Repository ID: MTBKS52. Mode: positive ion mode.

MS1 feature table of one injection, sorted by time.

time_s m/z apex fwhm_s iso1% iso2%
1099 101.044 2.0e0 6 - -
1099 100.508 7.8e0 10 - -
1100 149.963 1.2e1 2 - -
1100 137.959 6.4e0 5 - -
1100 103.966 3.0e0 5 - -
1101 151.950 7.2e0 3 - -
1101 101.965 5.2e0 7 - -
1101 143.038 9.3e0 4 - -
1102 304.892 1.5e1 7 - -
1102 275.892 1.0e1 3 - -
1102 131.936 8.1e0 5 - -
1102 108.962 5.1e0 4 - -
1102 187.959 5.1e0 6 - -
1102 146.987 3.0e0 3 - -
1103 140.958 1.8e1 4 - -
1103 184.984 1.3e1 4 - -
1103 406.787 8.1e0 6 - -
1104 217.851 6.5e0 3 - -
1105 135.950 1.5e1 4 - -
1105 304.898 1.4e1 4 - -
1105 165.448 3.0e0 4 - -
1106 115.962 1.3e1 9 - -
1106 303.884 1.6e1 3 - -
1107 142.583 5.1e0 5 - -
1107 135.946 1.5e1 4 - -
1107 125.968 8.6e0 6 - -
1107 248.897 3.0e0 5 - -
1108 159.969 3.1e1 13 - -
1108 158.003 1.1e1 4 - -
1108 107.951 6.4e0 3 - -
1108 248.857 5.1e0 3 - -
1108 143.960 3.5e1 5 - -
1108 114.968 2.9e1 4 - -
1108 241.892 1.6e1 5 - -
1108 185.980 7.1e0 2 - -
1108 116.945 4.1e0 6 - -
1109 131.925 5.1e0 4 - -
1110 146.941 1.6e1 10 - -
1110 287.893 2.2e1 5 - -
1111 135.947 1.7e1 6 - -
1111 137.962 6.2e0 4 - -
1111 112.958 1.0e1 4 - -
1112 131.938 5.8e0 7 - -
1112 111.018 6.1e0 6 - -
1112 185.997 4.1e0 5 - -
1113 176.976 7.1e0 4 - -
1113 131.971 6.1e0 5 - -
1113 179.002 2.0e0 7 - -
1114 137.966 5.1e0 3 - -
1115 193.925 1.0e1 6 - -
1115 453.780 1.5e1 8 - -
1115 149.953 6.1e0 5 - -
1115 105.969 3.0e0 4 - -
1116 408.798 1.6e1 5 - -
1116 107.949 1.3e1 6 - -
1116 163.943 1.7e1 2 - -
1117 114.971 2.3e1 10 - -
1117 289.883 2.0e0 6 - -
1118 130.009 3.0e0 8 - -
1119 420.774 5.1e0 6 - -
1119 145.937 3.7e1 5 - -
1119 114.967 1.2e1 6 - -
1119 115.962 9.1e0 3 - -
1119 184.989 8.1e0 7 - -
1119 131.968 5.2e0 4 - -
1120 146.940 1.6e1 10 - -
1120 287.895 7.1e0 3 - -
1121 161.964 3.0e0 4 - -
1121 143.960 3.4e1 8 - -
1121 107.966 6.4e0 5 - -
1122 106.991 4.1e0 4 - -
1123 140.999 7.1e0 5 - -
1123 156.972 6.1e0 6 - -
1123 149.956 5.1e0 5 - -
1123 186.956 3.5e1 3 - -
1124 185.992 3.0e0 4 - -
1125 116.975 3.8e0 4 - -
1125 293.855 3.0e0 4 - -
1126 193.927 6.2e0 4 - -
1128 139.962 2.2e1 5 - -
1128 258.892 2.1e1 5 - -
1128 194.943 2.0e0 5 - -
1129 111.029 4.1e0 6 - -
1129 111.982 8.1e0 5 - -
1130 143.964 3.3e1 10 - -
1130 163.945 1.7e1 6 - -
1131 145.930 3.1e1 3 - -
1132 107.952 9.1e0 4 - -
1132 141.004 9.1e0 3 - -
1132 116.947 4.1e0 4 - -
1133 139.969 2.4e1 4 - -
1133 149.950 6.7e0 7 - -
1133 135.946 2.3e1 19 - -
1133 146.939 2.2e1 11 - -
1135 154.972 8.1e0 9 - -
1135 117.940 2.8e1 6 - -
1135 107.954 1.8e1 6 - -
1136 117.938 3.0e1 34 - -
1136 139.965 2.0e1 4 - -
1136 241.893 1.4e1 3 - -
1136 258.894 2.3e1 11 - -
1136 140.966 8.1e0 7 - -
1137 111.969 7.5e0 4 - -
1137 137.972 6.1e0 4 - -
1137 102.090 5.1e0 10 - -
1138 156.966 5.9e0 7 - -
1139 116.949 4.1e0 7 - -
1139 114.969 1.6e1 5 - -
1140 135.948 2.9e1 10 - -
1140 100.934 1.2e1 6 - -
1140 195.912 6.1e0 8 - -
1140 142.963 1.9e1 5 - -
1140 453.782 1.1e1 4 - -
1141 107.951 1.6e1 6 - -
1141 241.891 1.3e1 5 - -
1142 142.968 2.7e1 4 - -
1142 117.934 2.6e1 6 - -
1142 281.067 4.1e0 3 - -
1143 186.962 3.2e1 11 - -
1143 139.022 4.1e0 6 - -
1143 263.868 1.2e1 2 - -
1144 146.940 1.8e1 2 - -
1144 115.967 7.1e0 7 - -
1144 140.991 7.8e0 6 - -
1145 131.931 4.6e0 4 - -
1145 137.967 4.2e0 3 - -
1145 143.960 2.8e1 7 - -
1145 109.961 3.0e0 3 - -
1146 146.942 1.5e1 2 - -
1147 163.944 1.7e1 6 - -
1147 258.894 1.4e1 4 - -
1147 408.790 1.0e1 2 - -
1148 246.869 1.0e1 8 - -
1148 102.090 4.1e0 4 - -
1149 256.871 3.0e0 4 - -
1149 112.956 6.1e0 7 - -
1149 158.009 5.1e0 4 - -
1149 154.963 5.1e0 3 - -
1149 470.796 4.1e0 7 - -
1150 155.007 8.1e0 3 - -
1150 236.937 5.1e0 4 - -
1151 114.964 9.1e0 5 - -
1151 140.968 6.1e0 2 - -
1151 179.069 4.1e0 5 - -
1152 111.023 7.1e0 5 - -
1152 187.951 4.1e0 6 - -
1153 139.964 2.1e1 9 - -
1153 142.964 2.0e1 3 - -
1153 116.954 4.1e0 5 - -
1153 149.951 3.0e0 4 - -
1154 102.095 8.1e0 5 - -
1154 186.958 2.4e1 4 - -
1154 107.954 1.6e1 7 - -
1155 101.967 7.1e0 3 - -
1155 223.907 3.0e0 4 - -
1155 136.948 3.0e0 4 - -
1157 185.996 2.0e0 5 - -
1158 146.937 1.4e1 4 - -
1158 102.081 3.0e0 4 - -
1160 140.957 6.1e0 5 - -
1162 128.028 4.1e0 7 - -
1162 143.965 2.7e1 4 - -
1163 453.806 7.7e0 4 - -
1163 201.013 2.0e0 3 - -
1164 107.952 1.1e1 9 - -
1166 102.012 5.1e0 4 - -
